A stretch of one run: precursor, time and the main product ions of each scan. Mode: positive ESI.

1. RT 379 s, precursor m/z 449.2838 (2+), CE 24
strong (>30%): 113.1056 115.0850 449.2837
medium (5-30%): 129.1010 130.1321 143.0794 156.1470 158.1261 186.9092 238.1072 254.8961 266.1024 437.2863 440.3380

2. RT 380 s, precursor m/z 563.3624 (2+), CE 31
strong (>30%): 113.1057 130.1327 158.9620 226.9490 548.3159 551.3647 563.3616
medium (5-30%): 115.0852 143.0799 156.1476 238.1083 549.3199 554.4166 560.3145

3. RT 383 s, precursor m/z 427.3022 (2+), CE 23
strong (>30%): 113.1057 115.0849 130.1324 156.1474 173.1733 238.1076 281.1496 324.1917 421.2065 427.3014 434.2357
medium (5-30%): 158.9622 266.1019 419.1902

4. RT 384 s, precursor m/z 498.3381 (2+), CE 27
strong (>30%): 113.1059 115.0847 130.1323 238.1076 492.3237 505.2734
medium (5-30%): 129.1004 143.0800 156.1478 266.1032 281.1498 480.3280 491.2951 498.3394

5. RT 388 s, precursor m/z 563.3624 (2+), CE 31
strong (>30%): 113.1059 115.0849 130.1325 143.0801 238.1077 548.3154 551.3633 563.3604
medium (5-30%): 156.1474 266.1028 281.1493 550.3314 554.4185 565.3734

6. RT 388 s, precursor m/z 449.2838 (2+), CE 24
strong (>30%): 113.1059 115.0851 130.1325 238.1079 266.1030 440.3399 449.2840
medium (5-30%): 141.1004 143.0799 156.1476 158.1270 281.1497 437.2843 462.2319

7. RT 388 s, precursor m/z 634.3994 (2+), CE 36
strong (>30%): 113.1057 115.0851 130.1324 156.1480 619.3525 634.3988
medium (5-30%): 127.0843 143.0804 238.1081 266.1038 281.1498 608.4205 620.4213 622.4009

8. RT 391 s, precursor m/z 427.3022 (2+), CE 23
strong (>30%): 113.1058 266.1027 419.1896 421.2069 431.1896 434.2376
medium (5-30%): 130.1326 143.0795 281.1498 420.1911 422.2410 433.2058 435.2279 436.2529

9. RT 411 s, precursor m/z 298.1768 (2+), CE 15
strong (>30%): 281.1501 298.1771 308.1613
medium (5-30%): 113.1059 176.0723 202.0875 212.0934 238.1091 261.1234 265.1178 276.1402 280.1182 309.1647 309.1791

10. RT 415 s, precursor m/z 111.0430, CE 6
strong (>30%): 111.0433
weak (<5%): 100.0745 102.0531 107.0547 108.0660 108.0817 109.0780 109.0967

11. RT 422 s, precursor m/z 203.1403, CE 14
strong (>30%): 100.0745
medium (5-30%): 126.0913 203.1381
weak (<5%): 101.0775 116.0687 158.1267

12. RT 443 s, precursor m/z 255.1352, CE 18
strong (>30%): 104.1059
medium (5-30%): 124.9984 184.0715
weak (<5%): 105.1087 132.0744 166.0609

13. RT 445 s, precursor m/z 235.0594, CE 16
strong (>30%): 131.1162
medium (5-30%): 100.0744 102.0899 112.0975 113.1053 124.0854 128.0926 142.0839 143.1160 152.0354 192.0547 221.0963 229.1535 235.0585

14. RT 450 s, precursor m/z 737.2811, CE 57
strong (>30%): 261.0860
medium (5-30%): 239.1041 262.0889
weak (<5%): 263.0832

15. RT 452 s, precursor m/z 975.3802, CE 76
strong (>30%): 261.0862
medium (5-30%): 239.1044 262.0890
weak (<5%): 261.1457

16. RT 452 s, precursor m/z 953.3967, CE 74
strong (>30%): 239.1042
medium (5-30%): 240.1064
weak (<5%): 241.1015

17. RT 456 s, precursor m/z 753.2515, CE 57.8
strong (>30%): 261.0859
medium (5-30%): 262.0887
weak (<5%): 263.0830

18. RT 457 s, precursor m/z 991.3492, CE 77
strong (>30%): 261.0860
medium (5-30%): 262.0888
weak (<5%): 263.0833

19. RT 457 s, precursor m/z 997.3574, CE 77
strong (>30%): 261.0859
medium (5-30%): 262.0888
weak (<5%): 263.0840

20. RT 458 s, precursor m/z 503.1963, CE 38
strong (>30%): 261.0861
medium (5-30%): 262.0883
weak (<5%): 263.0822

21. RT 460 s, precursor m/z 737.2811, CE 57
strong (>30%): 261.0865
medium (5-30%): 239.1045 262.0897 263.0823
weak (<5%): 261.1457

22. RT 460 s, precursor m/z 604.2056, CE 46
strong (>30%): 239.1035
medium (5-30%): 131.1161 174.0888 195.0638 240.1061 261.0752 266.1040
weak (<5%): 113.9997 141.1006 143.0786 155.0798 238.1077 262.0762 499.1681

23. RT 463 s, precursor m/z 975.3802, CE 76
strong (>30%): 261.0863
medium (5-30%): 239.1040 262.0891
weak (<5%): 261.1447 261.1710 263.0829

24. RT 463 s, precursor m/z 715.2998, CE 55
strong (>30%): 239.1044
medium (5-30%): 240.1066
weak (<5%): 131.1158 241.0989

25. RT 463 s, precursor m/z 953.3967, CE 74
strong (>30%): 239.1040
medium (5-30%): 240.1075 261.0847 283.0660
weak (<5%): 241.1018

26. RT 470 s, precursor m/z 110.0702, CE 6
strong (>30%): 110.0703
weak (<5%): 108.0443

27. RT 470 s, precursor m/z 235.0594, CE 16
strong (>30%): 131.1168
medium (5-30%): 112.0982 128.0928 132.1197 143.1159 152.0363 192.0543
weak (<5%): 100.0747 164.0355 195.0777 221.0923

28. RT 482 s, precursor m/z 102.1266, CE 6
strong (>30%): 102.1266
weak (<5%): 100.0216 100.0797 100.1108

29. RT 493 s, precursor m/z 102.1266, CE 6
strong (>30%): 102.1266
weak (<5%): 100.0385 100.0497 100.0804 100.1115

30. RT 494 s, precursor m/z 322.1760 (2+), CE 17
strong (>30%): 238.1095 320.1600 322.1752 324.1918 333.1050
medium (5-30%): 113.1056 190.0949 261.0843 308.1610 309.1442 315.0955 326.1713 332.1602 334.1768

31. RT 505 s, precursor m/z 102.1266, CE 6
strong (>30%): 102.1264
weak (<5%): 100.0215 100.0817 100.1117

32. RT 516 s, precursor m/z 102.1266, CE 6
strong (>30%): 102.1264
weak (<5%): 100.0195 100.0385 100.0781 100.1110

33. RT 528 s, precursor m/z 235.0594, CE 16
strong (>30%): 235.0580
medium (5-30%): 112.0344 116.9903 118.9910 120.9517 138.0519 138.0755 143.1180 148.0877 152.0361 158.0631 167.0496
weak (<5%): 158.1306 178.9946

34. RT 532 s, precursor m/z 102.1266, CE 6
strong (>30%): 102.1264
medium (5-30%): 100.1089
weak (<5%): 100.0185 100.0813

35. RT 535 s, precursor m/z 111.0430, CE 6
strong (>30%): 111.0438
weak (<5%): 100.0741 100.1086 104.0671 108.0417 108.0554 108.0796 109.0458 109.0738 109.0985

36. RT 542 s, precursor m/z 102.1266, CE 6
strong (>30%): 102.1266
medium (5-30%): 100.0740
weak (<5%): 100.0393 100.1120

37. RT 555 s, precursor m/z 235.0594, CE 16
strong (>30%): 235.0572
medium (5-30%): 103.0958 108.0770 127.0354 128.0251 142.0292 142.0832 142.1538 150.0877 178.0453 204.0637 217.0458 226.0994 231.0875

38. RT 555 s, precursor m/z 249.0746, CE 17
strong (>30%): 114.1258 116.0686 164.9271 196.9633 223.9738 249.0736
medium (5-30%): 100.0742 115.0853 124.0836 142.0842 188.0899 202.0880 209.0688 242.1266

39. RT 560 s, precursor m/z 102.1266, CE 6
strong (>30%): 102.1265
weak (<5%): 100.0184 100.0362 100.0493 100.0800 100.1104

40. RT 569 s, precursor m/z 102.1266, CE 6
strong (>30%): 102.1263
weak (<5%): 100.0199 100.0391 100.0776 100.1092

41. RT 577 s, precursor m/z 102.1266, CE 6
strong (>30%): 102.1264
weak (<5%): 100.0209 100.0494 100.0837 100.1101

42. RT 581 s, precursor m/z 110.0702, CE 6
strong (>30%): 110.0702
weak (<5%): 100.0183 102.0542 103.0532 106.0267 107.0452 108.0797

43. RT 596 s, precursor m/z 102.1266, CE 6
strong (>30%): 102.1264
weak (<5%): 100.0391 100.0718 100.0823 100.1103

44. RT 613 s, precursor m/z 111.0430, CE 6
strong (>30%): 111.0431
medium (5-30%): 109.0750
weak (<5%): 102.0347 102.0557 103.0192 103.0502 107.0584 107.0835 108.0407 108.0550 108.0785 109.0494

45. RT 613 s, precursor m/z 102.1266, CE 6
strong (>30%): 102.1266
medium (5-30%): 100.0758
weak (<5%): 100.0187 100.0357 100.1106

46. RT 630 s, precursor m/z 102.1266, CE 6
strong (>30%): 102.1264
medium (5-30%): 100.0785
weak (<5%): 100.0206 100.0365 100.1119

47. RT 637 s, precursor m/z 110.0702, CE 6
strong (>30%): 110.0702
weak (<5%): 100.0818 102.0361 102.0550 104.0564 104.9999 107.0480 107.0727 108.0535 108.0663

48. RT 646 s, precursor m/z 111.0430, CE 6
strong (>30%): 111.0429
weak (<5%): 101.0035 101.0936 101.1179 102.0353 102.0485 103.0184 103.0515 103.9789 108.0812 109.0606 109.0767

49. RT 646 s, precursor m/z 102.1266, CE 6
strong (>30%): 102.1264
weak (<5%): 100.0215 100.0361 100.0775 100.1119

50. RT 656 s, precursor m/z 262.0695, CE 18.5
strong (>30%): 127.0488
medium (5-30%): 100.0743 135.0095 159.0456 164.9278 223.9738 262.0689
weak (<5%): 103.0195 109.0390 116.0690 118.0846 121.0294 204.0673 229.0964

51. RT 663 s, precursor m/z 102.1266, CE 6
strong (>30%): 102.1264
weak (<5%): 100.0741 100.1118

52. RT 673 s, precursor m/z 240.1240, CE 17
strong (>30%): 235.0589
medium (5-30%): 102.0899 136.9291 159.0455 217.0468 223.9747 236.0598 237.0571 240.1237
weak (<5%): 100.0741 114.1261 124.0858 131.1165 231.0645

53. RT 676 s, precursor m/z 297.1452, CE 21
strong (>30%): 100.0740 113.0698 113.1067 127.0837 127.1218 130.0488 135.0084 160.1312 176.0709 202.0843 223.9741 280.1177 291.1353 293.1484

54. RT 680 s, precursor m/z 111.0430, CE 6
strong (>30%): 111.0423
weak (<5%): 100.0738 100.9921 102.0555 108.0660 109.0713 109.0968

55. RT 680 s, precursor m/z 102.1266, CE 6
strong (>30%): 102.1265
medium (5-30%): 100.0792
weak (<5%): 100.0119 100.1110

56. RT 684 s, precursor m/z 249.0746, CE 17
strong (>30%): 114.1254 116.0691 136.9294 138.9493 158.0592 164.9277 198.1073 202.0884 238.1091 249.0753
medium (5-30%): 100.0739 118.0841 182.0872 227.0847

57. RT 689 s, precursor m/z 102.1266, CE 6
strong (>30%): 102.1265
medium (5-30%): 100.0796
weak (<5%): 100.1099

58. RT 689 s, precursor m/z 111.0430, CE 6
strong (>30%): 111.0429
weak (<5%): 100.0790 102.0518 103.0524 104.0209 107.0101 108.0538 108.0813 109.0058 109.0530 109.0744 109.1003

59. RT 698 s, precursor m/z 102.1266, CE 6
strong (>30%): 102.1263
medium (5-30%): 100.0812
weak (<5%): 100.0188 100.0393 100.1090

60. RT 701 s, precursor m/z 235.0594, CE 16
strong (>30%): 235.0584
medium (5-30%): 109.0796 127.0208 127.0835 141.1016 159.0453 220.2060
weak (<5%): 100.1091 103.0958 113.1051 178.9946 196.1175 229.1530 232.0720

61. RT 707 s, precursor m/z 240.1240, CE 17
strong (>30%): 235.0588
medium (5-30%): 102.0903 217.0476 236.0611
weak (<5%): 108.0434 114.1265 136.9294 159.0457 237.0593 240.1216

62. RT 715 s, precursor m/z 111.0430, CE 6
strong (>30%): 111.0427
weak (<5%): 100.0201 102.0532 104.0726 104.9999 107.0615 108.0789 109.0421 109.0719 109.0988

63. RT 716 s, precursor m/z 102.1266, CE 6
strong (>30%): 102.1264
medium (5-30%): 100.0796
weak (<5%): 100.0493

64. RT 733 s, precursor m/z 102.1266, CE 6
strong (>30%): 102.1264
medium (5-30%): 100.0799
weak (<5%): 100.0160 100.1127

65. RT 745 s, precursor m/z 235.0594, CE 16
strong (>30%): 235.0591
medium (5-30%): 111.0432 116.9935 124.0848 127.0221 129.0338 130.0820 134.0238 135.0969 145.0747 157.1404 176.9596 190.0445 217.0467

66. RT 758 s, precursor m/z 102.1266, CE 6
strong (>30%): 102.1264
medium (5-30%): 100.0752
weak (<5%): 100.0212

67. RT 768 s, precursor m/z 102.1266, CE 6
strong (>30%): 102.1262
medium (5-30%): 100.0758
weak (<5%): 100.0354 100.1115

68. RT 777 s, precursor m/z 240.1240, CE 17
strong (>30%): 235.0588
medium (5-30%): 102.0899 114.1267 159.0455 217.0478 236.0602 240.1224
weak (<5%): 237.0594

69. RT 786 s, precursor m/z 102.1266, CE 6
strong (>30%): 102.1264
weak (<5%): 100.0492 100.0808 100.1098

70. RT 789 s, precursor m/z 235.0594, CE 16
strong (>30%): 235.0582
medium (5-30%): 102.0882 116.9936 118.0865 142.0835 217.0489
weak (<5%): 100.9539 112.0925 143.1634 156.0612 179.9838 180.9926 208.1282 219.0087

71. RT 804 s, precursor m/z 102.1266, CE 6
strong (>30%): 102.1265
weak (<5%): 100.0356 100.0785 100.1097

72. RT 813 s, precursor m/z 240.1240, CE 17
strong (>30%): 235.0589
medium (5-30%): 102.0902 159.0456 236.0617
weak (<5%): 114.1266 217.0493 237.0603 240.1235

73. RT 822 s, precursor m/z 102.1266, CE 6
strong (>30%): 102.1265
medium (5-30%): 100.0825
weak (<5%): 100.0523 100.1098

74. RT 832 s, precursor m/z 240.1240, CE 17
strong (>30%): 235.0589
medium (5-30%): 102.0905 114.1265 217.0487 236.0610 240.1242
weak (<5%): 159.0467 237.0615

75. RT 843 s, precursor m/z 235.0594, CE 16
strong (>30%): 235.0582
medium (5-30%): 102.0913 115.0868 125.0690 131.0157 135.0106 151.0367 159.0452 171.0387 185.1363 196.1321 211.1428 217.0465
weak (<5%): 218.1487

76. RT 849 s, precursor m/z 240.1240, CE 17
strong (>30%): 235.0588
medium (5-30%): 102.0907 217.0485 236.0601
weak (<5%): 114.1264 136.9303 159.0451 237.0584 240.1259

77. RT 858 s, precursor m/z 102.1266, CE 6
strong (>30%): 102.1266
medium (5-30%): 100.0777
weak (<5%): 100.0180 100.0384 100.1126

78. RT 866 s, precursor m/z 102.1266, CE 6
strong (>30%): 102.1266
weak (<5%): 100.0210 100.0387 100.0800 100.1086

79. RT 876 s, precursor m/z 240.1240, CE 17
strong (>30%): 235.0588
medium (5-30%): 102.0902 114.1264 159.0455 236.0608 237.0594
weak (<5%): 217.0486 240.1238

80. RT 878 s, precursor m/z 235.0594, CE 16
strong (>30%): 235.0597
medium (5-30%): 102.0888 136.9285 156.9572 160.9764 200.1471
weak (<5%): 116.9937 123.0921 136.0740 140.9473 195.0257 232.0724 232.1442 232.1679

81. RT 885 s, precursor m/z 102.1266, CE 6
strong (>30%): 102.1264
medium (5-30%): 100.0752
weak (<5%): 100.0184 100.0389 100.1097

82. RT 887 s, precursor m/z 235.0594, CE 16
strong (>30%): 235.0590
medium (5-30%): 107.0603 159.0409 193.0713
weak (<5%): 103.0211 121.9880 127.0829 161.0427 182.9535 209.1323 211.0726 228.0630 229.2321 230.1030

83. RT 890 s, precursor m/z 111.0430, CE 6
strong (>30%): 111.0428
weak (<5%): 100.0180 102.0525 103.0544 105.0312 105.0677 108.0480 108.0660 108.0802 109.0530 109.0734 109.1003

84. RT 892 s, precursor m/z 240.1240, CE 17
strong (>30%): 235.0586
medium (5-30%): 102.0903 217.0488 236.0604
weak (<5%): 114.1265 131.0138 136.9290 159.0451 237.0566 240.1230

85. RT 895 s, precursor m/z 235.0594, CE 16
strong (>30%): 235.0594
medium (5-30%): 102.0905 116.9989 153.8535 217.0450 228.1943
weak (<5%): 100.0738 103.0195 113.0015 119.0822 132.9723 155.0345 190.0444 231.1236

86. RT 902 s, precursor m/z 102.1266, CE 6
strong (>30%): 102.1264
medium (5-30%): 100.0794
weak (<5%): 100.0493 100.1101

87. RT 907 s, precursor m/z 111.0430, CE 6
strong (>30%): 111.0429
weak (<5%): 101.0186 101.0586 102.0375 102.0521 103.0552 106.0301 108.0511 109.0527 109.0744

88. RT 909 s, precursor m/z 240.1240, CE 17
strong (>30%): 235.0589
medium (5-30%): 102.0905 217.0483 236.0613
weak (<5%): 114.1264 159.0456 237.0582 240.1225

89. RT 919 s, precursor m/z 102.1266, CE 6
strong (>30%): 102.1267
medium (5-30%): 100.0816
weak (<5%): 100.0386 100.0640 100.1086

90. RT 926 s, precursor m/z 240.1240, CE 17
strong (>30%): 235.0592
medium (5-30%): 102.0906 114.1262 217.0471 236.0607
weak (<5%): 159.0444 237.0574 240.1227

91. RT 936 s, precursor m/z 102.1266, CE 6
strong (>30%): 102.1266
medium (5-30%): 100.0796
weak (<5%): 100.0484

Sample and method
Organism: Homo sapiens
Mass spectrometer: Agilent 6550 QTOF
This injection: method: HILIC positive mode; material: follicular fluid; clinical group: unexplained infertility; fertility status: UI; sample source: Follicular fluid
Dataset: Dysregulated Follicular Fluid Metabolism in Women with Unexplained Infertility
